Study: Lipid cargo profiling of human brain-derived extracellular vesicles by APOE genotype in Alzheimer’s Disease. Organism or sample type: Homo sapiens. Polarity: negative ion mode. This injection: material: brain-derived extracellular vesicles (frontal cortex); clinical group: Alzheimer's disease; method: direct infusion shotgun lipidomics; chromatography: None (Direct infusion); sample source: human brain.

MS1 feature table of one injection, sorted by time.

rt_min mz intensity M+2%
0.95 654.364 5.0e4 -
0.95 773.556 5.0e4 -
0.96 595.442 6.2e4 -
0.96 589.499 6.0e4 -
0.96 874.547 6.0e4 -
0.96 838.597 5.7e4 -
0.96 579.280 5.6e4 -
0.96 968.948 5.5e4 -
0.96 645.121 5.5e4 -
0.96 836.399 5.3e4 -
0.96 580.965 5.3e4 -
0.96 806.573 5.1e4 -
0.96 811.571 5.0e4 -
0.96 709.374 4.6e4 -
0.96 609.457 4.6e4 -
0.96 606.343 4.3e4 -
0.97 614.530 5.4e4 -
0.97 890.537 4.4e4 -
0.98 571.499 5.2e4 -
0.98 664.385 4.1e4 -
0.98 744.956 3.9e4 -
0.98 636.390 3.7e4 -
0.99 594.380 6.0e4 -
0.99 955.542 5.3e4 -
0.99 805.545 4.7e4 -
0.99 776.945 4.5e4 -
0.99 871.520 4.3e4 -
0.99 676.951 4.1e4 -
0.99 578.348 5.4e4 -
0.99 622.337 5.1e4 -
0.99 661.549 4.4e4 -
0.99 618.343 4.1e4 -
1.00 726.482 5.8e4 -
1.00 608.358 4.9e4 -
1.00 912.526 3.8e4 -
1.02 845.540 5.4e4 -
1.02 715.005 5.3e4 -
1.02 934.668 5.2e4 -
1.02 865.579 5.0e4 -
1.02 654.950 4.7e4 -
1.02 557.322 4.3e4 -
1.02 855.525 4.2e4 -
1.03 763.513 5.4e4 -
1.03 565.440 5.0e4 -
1.03 896.568 4.7e4 -
1.03 552.274 3.9e4 -
1.04 868.609 5.5e4 -
1.04 749.998 4.9e4 -
1.05 711.982 5.0e4 -
1.05 877.630 4.7e4 -
1.05 682.509 4.1e4 -
1.05 900.627 4.1e4 -
1.05 752.852 3.6e4 -
1.05 723.499 4.7e4 -
1.05 690.364 4.1e4 -
1.07 863.641 6.0e4 -
1.07 580.273 5.9e4 -
1.07 699.982 5.4e4 -
1.07 678.437 5.0e4 -
1.07 853.510 3.8e4 -
1.09 692.945 5.9e4 -
1.09 609.951 5.7e4 -
1.09 742.943 5.2e4 -
1.09 736.991 5.1e4 -
1.09 624.353 3.8e4 -
1.10 776.438 5.3e4 -
1.10 841.543 4.2e4 -
1.10 744.956 4.1e4 -
1.11 631.509 4.3e4 -
1.12 723.983 5.7e4 -
1.12 912.490 5.6e4 -
1.12 828.539 5.3e4 -
1.12 580.364 4.9e4 -
1.12 809.519 4.8e4 -
1.12 877.511 4.1e4 -
1.12 779.546 3.5e4 -
1.13 962.488 5.5e4 -
1.13 955.542 4.6e4 -
1.14 826.558 5.9e4 -
1.14 900.627 4.6e4 -
1.15 678.364 5.4e4 -
1.15 571.499 4.8e4 -
1.16 726.482 5.5e4 -
1.16 819.521 5.3e4 -
1.16 685.612 5.2e4 -
1.16 868.502 5.1e4 -
1.16 848.654 4.7e4 -
1.16 888.526 4.5e4 -
1.16 797.519 4.4e4 -
1.16 686.859 4.1e4 -
1.17 654.306 6.1e4 -
1.17 634.374 5.2e4 -
1.17 889.675 5.0e4 -
1.17 868.609 4.0e4 -
1.17 821.633 4.0e4 -
1.18 612.101 4.8e4 -
1.19 728.497 3.8e4 -
1.21 968.947 4.5e4 -
1.21 654.364 4.3e4 -
1.21 559.338 3.5e4 -
1.22 806.573 5.7e4 -
1.22 810.496 5.4e4 -
1.22 781.539 4.4e4 -
1.22 838.597 4.3e4 -
1.23 694.476 6.0e4 -
1.23 828.539 5.6e4 -
1.23 614.493 5.6e4 -
1.23 749.998 5.4e4 -
1.23 927.510 5.4e4 -
1.23 844.501 5.2e4 -
1.23 855.525 5.1e4 -
1.23 584.301 4.8e4 -
1.23 692.416 4.4e4 -
1.23 975.501 4.1e4 -
1.24 914.587 6.1e4 -
1.24 678.400 6.1e4 -
1.24 746.514 5.5e4 -
1.24 818.550 5.5e4 -
1.24 951.547 4.8e4 -
1.25 900.627 4.6e4 -
1.25 912.490 4.6e4 -
1.26 661.549 5.7e4 -
1.26 570.467 5.7e4 -
1.26 699.480 5.4e4 -
1.26 799.534 5.1e4 -
1.26 729.385 4.9e4 -
1.26 565.335 4.8e4 -
1.26 831.524 4.6e4 -
1.26 637.357 4.9e4 -
1.26 853.510 4.7e4 -
1.26 911.567 4.7e4 -
1.26 736.508 4.4e4 -
1.27 836.398 5.9e4 -
1.27 973.437 5.7e4 -
1.27 757.505 5.7e4 -
1.27 856.501 5.4e4 -
1.27 934.946 5.3e4 -
1.27 558.315 5.1e4 -
1.27 889.675 5.0e4 -
1.27 606.343 5.0e4 -
1.27 710.954 4.9e4 -
1.27 682.509 4.7e4 -
1.27 752.852 4.0e4 -
1.28 750.504 6.2e4 -
1.28 578.348 5.9e4 -
1.28 883.519 5.9e4 -
1.28 685.612 5.8e4 -
1.28 715.006 5.3e4 -
1.28 808.513 5.0e4 -
1.28 794.952 5.0e4 -
1.29 872.677 6.2e4 -
1.29 918.544 6.1e4 -
1.29 934.667 5.7e4 -
1.29 819.520 5.7e4 -
1.29 636.389 5.6e4 -
1.29 659.540 5.5e4 -
1.29 848.655 5.4e4 -
1.29 868.610 5.3e4 -
1.29 690.947 5.2e4 -
1.29 930.503 5.1e4 -
1.30 804.541 5.6e4 -
1.30 676.385 5.6e4 -
1.30 659.521 5.1e4 -
1.30 809.517 5.0e4 -
1.30 798.566 4.7e4 -
1.31 787.571 5.4e4 -
1.31 678.436 4.8e4 -
1.31 818.585 4.7e4 -
1.31 935.550 4.4e4 -
1.32 710.625 6.0e4 -
1.32 711.480 5.6e4 -
1.32 899.532 5.6e4 -
1.32 622.338 5.4e4 -
1.32 662.369 5.3e4 -
1.33 557.322 5.3e4 -
1.33 648.354 5.0e4 -
1.33 595.442 4.9e4 -
1.34 583.289 6.2e4 -
1.34 795.574 6.2e4 -
1.34 888.528 5.4e4 -
1.34 558.316 4.5e4 -
1.34 632.358 4.4e4 -
1.35 668.577 5.2e4 -
1.35 962.523 4.9e4 -
1.35 844.501 4.9e4 -
1.41 614.530 5.4e4 -
1.41 670.593 5.3e4 -
1.41 674.369 5.2e4 -
1.41 805.505 4.5e4 -
1.41 965.527 4.1e4 -
1.42 865.658 5.4e4 -
1.42 899.513 4.9e4 -
1.42 685.612 4.9e4 -
1.42 860.532 4.7e4 -
1.42 781.539 4.4e4 -
1.43 627.477 5.3e4 -
1.43 742.499 4.9e4 -
1.43 652.385 4.8e4 -
1.43 700.487 3.5e4 -
1.44 694.958 5.7e4 -
1.44 697.612 5.2e4 -
1.46 941.923 5.9e4 -
1.46 580.364 4.3e4 -
1.46 918.666 5.3e4 -
1.47 890.935 5.8e4 -
1.47 854.557 5.5e4 -
1.47 659.521 5.1e4 -
1.47 894.627 4.6e4 -
1.47 632.359 4.2e4 -
1.47 650.945 4.0e4 -
1.49 583.289 5.1e4 -
1.51 867.524 5.8e4 -
1.51 769.504 5.2e4 -
1.52 947.516 6.0e4 -
1.52 727.494 5.9e4 -
1.52 899.513 5.4e4 -
1.52 902.607 5.4e4 -
1.53 656.513 5.4e4 -
1.53 835.629 5.5e4 -
1.53 721.505 5.4e4 -
1.54 858.550 6.0e4 -
1.54 828.539 5.7e4 -
1.54 821.859 5.6e4 -
1.54 664.385 5.4e4 -
1.55 678.400 5.7e4 -
1.55 594.381 5.1e4 -
1.56 793.560 6.2e4 -
1.56 784.514 6.1e4 -
1.56 743.489 6.1e4 -
1.56 570.467 5.9e4 -
1.56 741.945 5.6e4 -
1.56 838.598 5.5e4 -
1.56 936.845 4.8e4 -
1.57 640.950 6.2e4 -
1.57 810.947 6.2e4 -
1.57 787.857 6.1e4 -
1.57 836.398 5.7e4 -
1.57 580.273 5.3e4 -
1.57 685.612 5.3e4 -
1.57 859.526 5.2e4 -
1.58 941.923 5.3e4 -
1.59 701.533 5.8e4 -
1.59 867.523 5.2e4 -
1.59 765.529 4.5e4 -
1.60 811.571 4.9e4 -
1.60 584.301 5.0e4 -
1.61 608.359 4.4e4 -
1.63 934.945 4.8e4 -
1.63 845.539 4.7e4 -
1.65 651.951 5.2e4 -
1.66 841.933 6.0e4 -
1.66 742.499 5.4e4 -
1.66 762.508 5.1e4 -
1.66 886.512 4.9e4 -
1.66 805.505 4.8e4 -
1.66 787.571 4.3e4 -
1.67 614.530 6.1e4 -
1.67 603.477 6.1e4 -
1.67 586.962 5.4e4 -
1.67 777.567 4.8e4 -
1.67 988.848 6.1e4 -
1.68 828.540 5.2e4 -
1.69 779.545 5.1e4 -
1.70 608.287 5.5e4 -
1.71 809.518 6.1e4 -
1.71 700.503 6.0e4 -
1.71 559.288 5.9e4 -
1.71 624.354 5.8e4 -
1.71 711.481 5.6e4 -
1.71 843.598 5.5e4 -
1.71 609.456 5.3e4 -
1.71 638.370 5.1e4 -
1.71 668.577 5.1e4 -
1.71 809.436 5.1e4 -
1.71 740.945 5.0e4 -
1.71 973.437 5.0e4 -
1.71 821.859 4.8e4 -
1.72 739.535 5.8e4 -
1.72 810.947 5.7e4 -
1.72 676.385 5.6e4 -
1.72 853.849 5.5e4 -
1.72 827.523 5.4e4 -
1.74 723.499 5.5e4 -
1.74 905.660 5.2e4 -
1.74 721.505 4.8e4 -
1.75 934.946 5.2e4 -
1.75 793.559 5.1e4 -
1.75 727.493 4.9e4 -
1.76 806.549 5.9e4 -
1.76 887.614 5.5e4 -
1.78 821.537 6.1e4 -
1.78 867.523 6.0e4 -
1.78 914.643 5.9e4 -
1.78 728.515 5.0e4 -
1.79 859.531 6.1e4 -
1.79 795.574 5.8e4 -
1.79 815.529 5.5e4 -
1.79 818.585 5.5e4 -
1.80 959.929 5.9e4 -
1.80 643.556 5.6e4 -
1.80 768.959 4.5e4 -
1.81 628.913 5.9e4 -
1.81 654.364 5.5e4 -
1.81 742.498 6.2e4 -
1.81 819.522 5.5e4 -
1.82 630.962 6.2e4 -
1.82 656.512 5.9e4 -
1.82 827.565 5.8e4 -
1.82 674.486 5.3e4 -
1.82 840.938 5.2e4 -
1.82 699.480 4.9e4 -
1.83 878.898 6.1e4 -
1.83 826.562 5.5e4 -
1.83 603.478 5.4e4 -
1.83 658.942 5.4e4 -
1.84 950.926 6.1e4 -
1.84 924.933 6.0e4 -
1.84 637.357 5.4e4 -
1.85 988.847 6.1e4 -
1.85 811.900 6.0e4 -
1.85 856.500 5.7e4 -
1.85 594.965 5.0e4 -
1.86 824.940 5.9e4 -
1.87 563.337 6.2e4 -
1.87 721.505 6.0e4 -
1.87 992.424 5.7e4 -
1.87 934.946 5.0e4 -
1.88 783.935 5.9e4 -
1.89 733.938 5.6e4 -
1.89 723.983 5.4e4 -
1.89 708.944 5.4e4 -
1.89 700.487 5.3e4 -
1.89 810.495 5.0e4 -
1.89 614.530 4.9e4 -
1.89 598.434 4.8e4 -
1.92 609.456 5.6e4 -
1.92 692.380 5.2e4 -
1.92 678.401 5.1e4 -
1.94 761.903 5.8e4 -
1.94 879.610 5.3e4 -
1.94 896.495 5.2e4 -
1.94 900.626 5.2e4 -
1.94 670.593 4.5e4 -
1.94 694.959 4.4e4 -
1.95 838.526 6.0e4 -
1.95 715.005 5.9e4 -
1.95 787.857 5.7e4 -
1.95 762.507 5.5e4 -
1.95 620.358 4.9e4 -
1.95 768.959 4.9e4 -
1.95 915.528 4.5e4 -
1.95 634.374 4.2e4 -
1.96 830.554 5.6e4 -
1.97 886.512 5.8e4 -
1.97 627.478 4.3e4 -
1.99 674.486 6.1e4 -
1.99 654.307 5.8e4 -
1.99 914.642 5.7e4 -
2.00 806.572 5.5e4 -
2.00 827.524 4.5e4 -
2.00 819.521 3.8e4 -
2.01 842.551 5.5e4 -
2.01 798.566 4.8e4 -
2.01 594.380 5.2e4 -
2.01 918.666 5.0e4 -
2.01 601.324 5.0e4 -
2.01 638.369 5.0e4 -
2.01 867.934 4.9e4 -
2.01 570.466 4.7e4 -
2.01 589.499 4.4e4 -
2.02 676.445 6.0e4 -
2.02 685.612 4.9e4 -
2.02 899.533 4.9e4 -
2.02 743.489 4.8e4 -
2.02 752.502 4.7e4 -
2.02 726.482 4.6e4 -
2.02 781.539 4.1e4 -
2.02 603.477 4.1e4 -
2.03 791.942 5.5e4 -
2.03 668.577 4.7e4 -
2.03 868.609 4.6e4 -
2.03 797.519 4.4e4 -
2.03 934.667 4.3e4 -
2.07 879.610 6.0e4 -
2.07 817.937 5.6e4 -
2.07 860.531 5.1e4 -
2.07 681.580 4.4e4 -
2.07 828.538 3.9e4 -
2.08 856.933 5.8e4 -
2.08 676.385 5.2e4 -
2.08 863.641 4.2e4 -
2.08 830.554 5.5e4 -
2.08 678.400 5.3e4 -
2.09 742.499 4.9e4 -
2.11 852.507 5.6e4 -
2.11 910.942 4.5e4 -
2.11 627.477 4.5e4 -
2.12 741.945 5.9e4 -
2.12 893.434 5.3e4 -
2.12 819.521 4.9e4 -
